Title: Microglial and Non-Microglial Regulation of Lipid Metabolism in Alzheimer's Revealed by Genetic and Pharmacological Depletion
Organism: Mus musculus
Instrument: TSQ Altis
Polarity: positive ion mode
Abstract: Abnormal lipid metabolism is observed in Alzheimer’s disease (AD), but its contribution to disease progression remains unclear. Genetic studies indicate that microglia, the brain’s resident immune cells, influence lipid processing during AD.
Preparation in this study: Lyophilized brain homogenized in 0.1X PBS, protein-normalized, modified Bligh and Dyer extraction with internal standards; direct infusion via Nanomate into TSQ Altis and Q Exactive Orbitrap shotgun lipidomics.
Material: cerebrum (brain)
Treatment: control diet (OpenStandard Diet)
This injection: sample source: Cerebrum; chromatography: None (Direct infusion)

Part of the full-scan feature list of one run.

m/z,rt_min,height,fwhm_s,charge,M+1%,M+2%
704.2,6.15,3.1e5,9,-,-,-
823.0,6.16,4.3e5,5,-,-,-
732.2,6.16,3.0e5,4,-,-,-
935.6,6.16,2.9e5,59,-,-,-
710.9,6.17,6.9e5,14,-,-,-
972.7,6.17,3.5e5,36,-,-,-
922.6,6.17,3.2e5,10,-,-,-
867.0,6.17,3.1e5,20,-,-,-
970.8,6.19,3.6e5,15,-,-,-
705.5,6.19,3.3e5,46,-,-,-
891.5,6.19,3.3e5,46,-,-,-
751.6,6.20,5.9e5,28,-,-,-
914.9,6.20,4.7e5,41,-,-,-
651.4,6.20,4.4e5,68,-,-,-
717.4,6.20,3.8e5,16,-,-,-
720.5,6.20,3.1e5,42,-,-,-
898.0,6.21,4.5e5,40,-,-,-
827.8,6.21,3.8e5,9,-,-,-
930.4,6.23,3.2e5,34,-,-,-
671.4,6.23,3.0e5,60,-,-,-
873.5,6.24,3.1e5,33,-,-,-
899.0,6.25,3.8e5,14,1,64,-
915.7,6.25,3.6e5,26,-,-,-
659.4,6.25,3.1e5,49,-,-,-
715.5,6.27,3.7e5,221,-,-,-
868.8,6.27,3.5e5,6,-,-,-
853.4,6.28,3.6e5,8,-,-,-
969.3,6.28,3.5e5,51,-,-,-
945.4,6.28,3.0e5,7,-,-,-
721.5,6.29,3.7e5,74,-,-,-
942.0,6.29,3.7e5,32,-,-,-
872.5,6.31,3.7e5,10,-,-,-
904.6,6.31,3.2e5,31,-,-,-
906.3,6.31,3.1e5,26,-,-,-
881.6,6.32,3.3e5,26,-,-,-
922.6,6.32,3.0e5,4,-,-,-
824.6,6.33,6.4e5,178,-,-,-
732.2,6.33,4.8e5,12,-,-,-
601.3,6.33,4.8e5,82,-,-,-
897.5,6.35,4.3e5,59,-,-,-
912.7,6.35,4.0e5,30,-,-,-
688.1,6.35,3.6e5,12,-,-,-
645.3,6.35,3.6e5,19,-,-,-
923.5,6.35,3.2e5,55,-,-,-
934.6,6.35,3.1e5,47,-,-,-
895.9,6.35,3.1e5,18,-,-,-
874.3,6.35,3.0e5,8,-,-,-
962.6,6.35,3.0e5,51,-,-,-
942.6,6.35,3.0e5,49,-,-,-
886.3,6.36,3.3e5,10,-,-,-
751.3,6.37,4.4e5,11,-,-,-
691.4,6.37,3.9e5,42,-,-,-
729.6,6.37,3.5e5,34,-,-,-
910.4,6.37,3.3e5,26,-,-,-
889.9,6.37,3.0e5,18,-,-,-
869.6,6.39,4.1e5,218,-,-,-
938.6,6.39,3.6e5,26,-,-,-
826.3,6.40,4.9e5,9,-,-,-
853.6,6.40,4.2e5,31,-,-,-
645.6,6.40,3.6e5,15,-,-,-
617.4,6.40,3.3e5,38,-,-,-
688.7,6.40,3.2e5,11,-,-,-
867.7,6.40,3.1e5,42,-,-,-
887.2,6.40,3.0e5,4,-,-,-
825.3,6.41,3.6e5,7,-,-,-
960.0,6.41,3.1e5,17,-,-,-
778.8,6.43,8.8e5,7,-,-,-
894.6,6.43,3.7e5,22,-,-,-
717.1,6.43,3.3e5,12,-,-,-
717.8,6.43,3.2e5,10,-,-,-
676.3,6.44,4.0e5,62,-,-,-
874.6,6.44,3.3e5,10,-,-,-
910.7,6.44,3.3e5,32,-,-,-
902.5,6.44,3.2e5,9,-,-,-
925.0,6.44,3.2e5,14,-,-,-
913.6,6.45,6.3e5,20,-,-,-
712.1,6.45,3.7e5,9,-,-,-
884.3,6.47,3.5e5,15,-,-,-
887.6,6.47,3.4e5,159,-,-,-
935.9,6.48,3.0e5,12,-,-,-
615.4,6.49,3.5e5,166,-,-,-
911.7,6.49,3.2e5,12,-,-,-
882.0,6.49,3.2e5,8,-,-,-
930.0,6.51,3.4e5,11,-,-,-
901.6,6.51,3.0e5,58,-,-,-
777.8,6.52,8.5e5,7,-,-,-
828.2,6.52,5.1e5,16,-,-,-
886.6,6.52,4.1e5,509,-,-,-
883.9,6.53,3.2e5,8,-,-,-
705.1,6.53,3.1e5,10,-,-,-
730.6,6.56,6.0e5,38,-,-,-
709.7,6.56,4.6e5,10,-,-,-
718.0,6.56,4.0e5,7,-,-,-
855.9,6.56,3.4e5,10,-,-,-
908.3,6.56,3.4e5,13,1,76,-
822.3,6.57,8.0e5,8,-,-,-
748.8,6.57,6.0e5,7,-,-,-
663.4,6.57,3.5e5,223,1,47,-
689.5,6.57,3.1e5,27,-,-,-
871.6,6.60,4.2e5,332,-,-,-
